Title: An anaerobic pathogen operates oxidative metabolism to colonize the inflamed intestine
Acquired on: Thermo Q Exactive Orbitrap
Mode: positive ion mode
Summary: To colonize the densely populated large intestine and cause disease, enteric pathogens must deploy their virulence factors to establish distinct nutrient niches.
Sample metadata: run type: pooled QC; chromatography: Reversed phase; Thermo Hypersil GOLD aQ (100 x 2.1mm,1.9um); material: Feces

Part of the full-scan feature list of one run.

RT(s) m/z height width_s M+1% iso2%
69 95.061 1.0e6 3 - -
69 222.088 1.0e6 4 - -
69 296.099 9.8e5 6 - -
69 312.083 8.5e5 3 - -
69 435.136 8.3e5 4 - -
69 158.081 7.4e5 8 - -
69 131.103 6.8e5 6 - -
69 324.130 5.9e5 3 - -
69 315.166 5.9e5 6 - -
69 220.118 5.7e5 9 - -
69 232.118 5.2e5 4 - -
69 432.136 4.1e5 4 - -
69 488.199 3.3e5 5 - -
69 255.134 2.6e6 3 - -
69 246.181 2.5e6 4 - -
69 246.145 2.3e6 5 - -
69 364.135 1.8e6 5 - -
69 102.091 1.7e6 7 - -
69 520.188 1.3e6 3 - -
69 374.203 1.2e6 3 - -
69 284.099 1.1e6 4 - -
69 368.156 9.2e5 6 - -
69 217.155 8.8e5 2 - -
69 393.162 8.7e5 3 - -
69 228.146 8.5e5 2 - -
69 282.119 8.4e5 9 - -
69 309.129 7.6e5 11 - -
69 506.173 7.5e5 7 - -
69 172.097 7.4e5 4 - -
69 378.151 7.0e5 5 - -
69 345.104 6.5e5 6 - -
69 250.129 6.0e5 10 - -
69 194.632 5.8e5 6 - -
69 389.166 5.6e5 4 - -
69 349.160 4.7e5 4 - -
69 535.200 4.6e5 5 - -
69 344.145 4.1e5 6 - -
69 342.166 4.0e5 6 - -
69 300.119 3.6e5 6 - -
69 206.066 3.5e5 8 - -
69 218.066 3.4e5 11 - -
70 274.103 2.6e6 4 - -
70 264.108 2.5e6 6 - -
70 507.157 2.3e6 4 - -
70 233.113 2.2e6 5 - -
70 275.124 2.2e6 4 - -
70 290.135 2.1e6 5 - -
70 206.102 2.1e6 8 - -
70 421.157 1.9e6 4 - -
70 446.152 1.8e6 4 - -
70 331.161 1.7e6 4 - -
70 386.166 1.5e6 6 - -
70 363.151 1.5e6 7 - -
70 203.139 1.4e6 4 - -
70 449.151 1.2e6 3 - -
70 345.177 1.2e6 4 - -
70 478.178 1.1e6 3 - -
70 303.155 1.1e6 5 - -
70 462.183 1.0e6 3 - -
70 308.170 1.0e6 4 - -
70 261.145 1.0e6 4 - -
70 331.125 1.0e6 9 - -
70 347.156 9.8e5 6 - -
70 405.162 9.5e5 4 - -
70 155.082 9.4e5 4 - -
70 359.192 9.1e5 4 - -
70 224.140 8.5e5 5 - -
70 128.082 8.0e5 11 - -
70 282.064 7.4e5 3 - -
70 359.120 7.1e5 6 - -
70 292.150 6.6e5 4 - -
70 348.140 6.5e5 8 - -
70 274.187 6.5e5 7 - -
70 202.108 6.1e5 7 - -
70 301.114 5.8e5 4 - -
70 335.145 5.3e5 7 - -
70 248.113 5.3e5 7 - -
70 316.150 4.9e5 9 - -
70 189.069 4.2e5 4 - -
70 332.109 4.1e5 7 - -
70 175.060 4.1e5 5 - -
70 199.108 4.1e5 4 - -
70 201.123 4.1e5 4 - -
70 112.087 4.1e5 4 - -
70 154.061 4.0e5 10 - -
70 372.114 3.9e5 7 - -
70 314.145 3.9e5 7 - -
70 291.119 3.3e5 9 - -
70 231.061 3.3e5 4 - -
70 475.131 3.1e5 4 - -
71 280.139 1.9e6 5 - -
71 356.155 1.7e6 9 - -
71 125.130 1.3e6 3 - -
71 302.135 1.2e6 4 - -
71 231.134 1.1e6 6 - -
71 273.119 1.1e6 4 - -
71 302.098 1.0e6 10 - -
71 409.182 1.0e6 6 - -
71 375.151 1.0e6 4 - -
71 186.113 1.0e6 4 - -
71 192.160 8.5e5 3 - -
71 254.077 8.0e5 3 - -
71 167.037 6.2e5 4 - -
71 534.167 5.5e5 4 - -
71 456.208 5.3e5 3 - -
71 389.130 5.2e5 6 - -
71 213.087 4.4e5 3 - -
71 332.145 4.3e5 8 - -
71 244.045 4.3e5 8 - -
71 194.048 3.8e5 7 - -
71 326.145 3.4e5 5 - -
71 289.067 3.2e5 5 - -
72 256.093 2.1e6 4 - -
72 231.098 1.7e6 4 - -
72 215.139 8.6e5 5 - -
72 233.077 6.3e5 3 - -
72 133.061 3.4e5 9 - -
72 234.098 3.2e5 8 - -
73 226.092 3.8e5 9 - -
74 254.125 1.2e6 6 - -
74 100.039 4.0e5 9 - -
75 208.064 2.3e6 5 - -
75 325.142 5.0e5 4 - -
75 345.140 4.1e5 12 - -
76 98.512 9.4e5 82 - -
76 153.041 7.7e5 6 - -
76 256.129 6.5e5 6 - -
76 334.113 4.9e5 5 - -
76 230.186 3.5e5 6 - -
78 168.066 2.4e6 13 9 -
78 140.034 9.5e5 7 - -
78 150.055 9.5e5 10 - -
78 113.964 8.9e5 66 - -
78 291.082 8.8e5 5 - -
78 289.139 8.0e5 6 - -
79 141.959 8.5e5 15 - -
79 89.507 7.1e5 11 - -
79 106.086 5.4e5 12 - -
79 81.521 4.6e5 14 - -
80 222.656 1.0e6 5 - -
80 125.071 3.1e5 5 - -
82 303.155 1.2e6 5 - -
82 228.146 7.7e5 5 - -
82 182.985 5.9e5 28 - -
82 274.187 5.5e5 4 - -
83 282.120 2.4e6 5 - -
83 128.071 1.3e6 5 - -
83 274.103 1.2e6 5 - -
84 173.129 2.6e6 4 - -
84 334.124 2.6e6 5 - -
84 155.082 2.5e6 4 - -
84 286.140 2.2e6 3 - -
84 102.092 2.1e6 4 - -
84 192.160 1.6e6 4 - -
84 264.134 1.6e6 4 - -
84 348.140 1.3e6 3 - -
84 280.139 1.3e6 4 - -
84 391.146 1.2e6 3 - -
84 310.176 1.1e6 3 - -
84 319.161 1.1e6 4 - -
84 272.658 1.0e6 4 - -
84 507.157 9.6e5 4 - -
84 190.119 9.3e5 4 - -
84 292.150 9.2e5 4 - -
84 356.156 8.8e5 4 - -
84 224.140 8.5e5 4 - -
84 305.135 8.2e5 11 - -
84 418.266 8.1e5 4 - -
84 171.149 8.1e5 3 - -
84 262.140 7.9e5 4 - -
84 302.098 7.3e5 6 - -
84 418.193 7.2e5 4 - -
84 478.179 6.8e5 3 - -
84 273.174 6.4e5 3 - -
84 405.162 6.0e5 4 - -
84 218.103 5.7e5 4 - -
84 449.151 5.6e5 4 - -
84 462.183 5.5e5 4 - -
84 319.151 5.4e5 3 - -
84 152.071 5.2e5 3 - -
85 256.129 2.6e6 3 - -
85 180.100 2.4e6 3 - -
85 202.119 2.4e6 3 - -
85 86.097 2.3e6 3 - -
85 260.197 2.2e6 4 - -
85 285.156 2.1e6 3 - -
85 315.166 2.1e6 3 - -
85 331.125 2.1e6 3 - -
85 231.134 2.1e6 3 - -
85 208.064 2.0e6 4 - -
85 273.120 1.9e6 3 - -
85 230.114 1.9e6 4 - -
85 296.099 1.9e6 3 - -
85 146.093 1.9e6 3 - -
85 274.092 1.8e6 3 - -
85 144.102 1.8e6 4 - -
85 256.093 1.8e6 6 - -
85 375.151 1.7e6 3 - -
85 286.097 1.7e6 5 - -
85 290.135 1.7e6 3 - -
